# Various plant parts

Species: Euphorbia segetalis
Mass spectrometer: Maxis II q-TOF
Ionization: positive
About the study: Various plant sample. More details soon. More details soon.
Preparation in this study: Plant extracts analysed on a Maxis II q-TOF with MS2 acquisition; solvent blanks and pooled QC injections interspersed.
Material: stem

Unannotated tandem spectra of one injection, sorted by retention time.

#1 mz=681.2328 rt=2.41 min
497.2077,45 / 619.2493,79
679.2750,989 / 681.2323,999

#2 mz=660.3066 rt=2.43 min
83.0516,363 / 105.0344,123
255.1371,121 / 269.1518,110
297.1478,379 / 299.1628,110
315.1584,340 / 325.1428,380
326.1455,94 / 333.1684,150
343.1539,391 / 344.1567,99
357.1688,94 / 375.1810,999
376.1832,194 / 385.1635,177
403.1750,313 / 660.3038,437

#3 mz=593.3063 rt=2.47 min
123.0800,48 / 147.0822,65
171.0787,50 / 199.0750,70
217.0902,51 / 249.1126,281
267.1759,163 / 277.1557,52
285.1837,88 / 295.1671,288
313.1784,264 / 314.1825,58
327.1944,49 / 355.1864,182
415.2106,999 / 416.2143,148
433.2216,68 / 475.2294,45

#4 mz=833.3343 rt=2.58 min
105.0338,152 / 265.1580,217
283.1685,81 / 293.1524,453
294.1568,83 / 311.1636,227
325.1786,75 / 353.1736,247
371.1843,192 / 413.1940,377
414.2011,86 / 455.2031,166
513.2081,69 / 535.2309,73
591.2388,108 / 713.2798,999
714.2847,426 / 831.3552,86

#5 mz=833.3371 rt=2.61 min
105.0342,118 / 265.1573,201
283.1674,60 / 293.1525,411
294.1545,77 / 311.1621,209
353.1733,203 / 371.1846,182
413.1945,260 / 414.1991,67
455.2053,158 / 513.2111,71
535.2298,79 / 591.2409,79
713.2795,999 / 714.2825,371
715.2842,60 / 831.3543,100

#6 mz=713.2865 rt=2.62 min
105.0343,614 / 215.1049,311
227.1051,164 / 291.1367,412
305.1516,139 / 333.1474,693
334.1489,187 / 351.1569,671
352.1618,187 / 393.1688,655
394.1691,172 / 411.1780,281
453.1928,235 / 455.1832,125
515.2065,129 / 575.2258,151
635.2487,999 / 636.2529,483

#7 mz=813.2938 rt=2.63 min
100.0770,77 / 100.1124,47
557.2343,999 / 558.2417,317
559.2329,59 / 795.2855,650
796.2819,298 / 797.2974,65
811.2546,107 / 813.2930,665

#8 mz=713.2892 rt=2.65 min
105.0341,558 / 215.1053,226
227.1051,139 / 291.1369,390
305.1526,125 / 333.1475,861
334.1511,183 / 351.1587,731
352.1637,138 / 393.1692,683
394.1736,187 / 411.1803,247
453.1894,195 / 455.1839,122
575.2286,130 / 635.2488,999
636.2487,415 / 713.2986,235

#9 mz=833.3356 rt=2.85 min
101.0239,66 / 105.0337,106
118.0862,72 / 265.1575,198
293.1522,382 / 311.1624,192
353.1735,218 / 371.1845,165
393.1670,65 / 413.1947,260
455.2057,182 / 513.2100,84
535.2299,79 / 591.2430,99
713.2807,999 / 714.2841,426
715.2820,86 / 831.3535,96

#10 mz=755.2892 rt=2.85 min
737.2770,999 / 738.2823,361
739.2775,74 / 753.2515,169
755.2885,955

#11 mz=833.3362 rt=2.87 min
105.0339,120 / 265.1571,226
283.1678,76 / 293.1524,450
294.1567,91 / 311.1625,224
353.1738,241 / 371.1838,216
413.1942,355 / 414.1967,80
455.2050,181 / 513.2108,85
535.2314,77 / 591.2427,121
713.2794,999 / 714.2854,422
715.2872,84 / 831.3573,97

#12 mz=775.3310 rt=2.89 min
105.0338,81 / 151.0752,65
267.1726,175 / 277.1575,95
295.1685,471 / 296.1716,114
313.1782,173 / 337.1783,65
355.1894,411 / 356.1931,100
397.1979,58 / 533.2388,79
537.2478,54 / 655.2752,999
656.2773,388 / 657.2813,86
773.3494,161 / 775.3334,55

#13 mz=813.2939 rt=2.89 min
100.0752,63 / 100.1121,45
555.2145,55 / 795.2834,999
796.2885,461 / 797.2967,99
811.2562,174 / 813.2925,920

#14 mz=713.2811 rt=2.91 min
101.0230,212 / 105.0344,373
106.0368,163 / 265.1614,320
275.1437,212 / 283.1618,165
293.1520,999 / 294.1698,164
311.1647,789 / 329.1790,218
353.1706,305 / 371.1847,448
413.1925,385 / 475.2105,262
517.2231,189 / 595.2440,233
637.2604,185 / 713.2825,519

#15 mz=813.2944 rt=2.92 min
795.2823,999 / 796.2854,419
797.2878,95 / 811.2532,136
813.2923,860

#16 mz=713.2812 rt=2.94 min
105.0340,545 / 114.0935,256
265.1602,205 / 266.1591,255
275.1327,189 / 283.1699,394
293.1543,999 / 294.1591,268
294.1672,186 / 311.1631,563
335.1518,157 / 353.1773,353
355.1856,286 / 371.1917,182
413.1929,280 / 473.2083,319
577.2414,155 / 595.2562,186

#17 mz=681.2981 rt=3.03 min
621.2676,999 / 622.2694,409
623.2701,78 / 679.2731,249

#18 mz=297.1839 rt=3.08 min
105.0711,538 / 123.1177,228
131.0777,220 / 131.0822,324
132.1087,212 / 149.0606,532
157.1007,328 / 163.0761,202
166.0481,418 / 167.0760,265
183.1371,214 / 227.1403,198
235.1479,667 / 242.1423,257
263.1366,302 / 279.1686,257
279.2293,436 / 281.1491,999

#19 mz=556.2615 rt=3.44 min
83.0511,57 / 313.1796,40
315.1923,64 / 395.1797,168
396.1854,53 / 435.2245,48
455.2049,62 / 473.2551,66
495.2342,999 / 496.2357,301
497.2508,130 / 556.2622,197

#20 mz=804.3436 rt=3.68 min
105.0337,236 / 115.0402,161
265.1577,298 / 283.1683,104
293.1522,647 / 294.1547,87
311.1609,336 / 325.1786,115
335.1664,93 / 353.1726,301
371.1840,248 / 413.1940,439
455.2065,153 / 493.2205,77
535.2317,105 / 605.2555,138
727.2943,999 / 728.2999,421

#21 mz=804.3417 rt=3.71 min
105.0329,139 / 115.0384,99
209.0781,82 / 265.1563,192
293.1526,518 / 294.1525,114
311.1636,236 / 325.1755,84
353.1711,186 / 371.1842,205
413.1963,367 / 414.1992,85
455.2071,180 / 535.2274,96
605.2546,124 / 727.2975,999
728.2916,339 / 729.2920,89

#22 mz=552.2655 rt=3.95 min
333.1463,46 / 335.1605,180
351.1553,192 / 352.1593,46
431.2056,40 / 433.2043,125
435.2106,53 / 451.2090,999
452.2131,313 / 453.2157,54
473.2488,59 / 493.2195,56
552.2643,428

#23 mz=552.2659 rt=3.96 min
335.1613,169 / 351.1568,186
431.2040,49 / 433.2037,124
435.2143,60 / 451.2092,999
452.2110,300 / 453.2151,55
473.2458,77 / 493.2204,65
552.2646,505

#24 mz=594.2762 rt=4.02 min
83.0514,72 / 265.1561,55
283.1682,43 / 293.1518,78
311.1609,97 / 333.1451,141
393.1678,221 / 394.1699,71
433.1974,81 / 493.2191,999
494.2218,324 / 495.2209,72
553.2451,43 / 594.2748,761

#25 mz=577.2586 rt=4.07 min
377.1534,63 / 476.2095,231
477.2051,999 / 478.2107,284
479.2101,66 / 515.2078,100
516.2053,66 / 575.2266,59
577.2581,613

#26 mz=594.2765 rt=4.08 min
215.0660,45 / 283.1647,41
293.1563,55 / 311.1612,59
333.1468,88 / 393.1651,213
394.1740,54 / 433.1984,77
493.2202,999 / 494.2183,268
495.2231,75 / 533.2520,55
553.2444,103 / 594.2740,614

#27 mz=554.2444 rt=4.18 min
83.0520,122 / 283.1674,63
297.1843,56 / 311.1629,55
329.1718,58 / 393.1703,59
431.2031,76 / 453.1898,153
454.1935,47 / 471.2376,102
472.2391,45 / 493.2202,999
494.2219,299 / 495.2270,82
554.2422,202

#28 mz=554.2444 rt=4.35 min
83.0514,119 / 283.1683,62
284.1706,50 / 311.1628,111
312.1675,58 / 313.1698,60
329.1751,57 / 393.1672,61
431.2045,87 / 433.2100,83
435.2158,47 / 453.1887,172
471.2360,127 / 475.2564,74
493.2191,999 / 494.2235,309
495.2311,110 / 554.2427,211

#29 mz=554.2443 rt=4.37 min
83.0509,109 / 283.1678,74
284.1712,62 / 311.1631,96
312.1685,50 / 313.1728,69
329.1755,67 / 393.1672,67
431.2029,78 / 432.2095,49
433.2099,85 / 453.1888,165
471.2346,95 / 475.2567,102
493.2191,999 / 494.2230,278
495.2297,92 / 554.2432,201

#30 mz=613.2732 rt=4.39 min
83.0511,85 / 105.0345,67
295.1654,45 / 311.1646,59
393.1664,46 / 415.2112,43
431.2073,66 / 453.1896,101
471.2383,132 / 493.2188,832
494.2215,225 / 495.2306,62
537.2491,77 / 553.2405,999
554.2433,370 / 555.2528,92
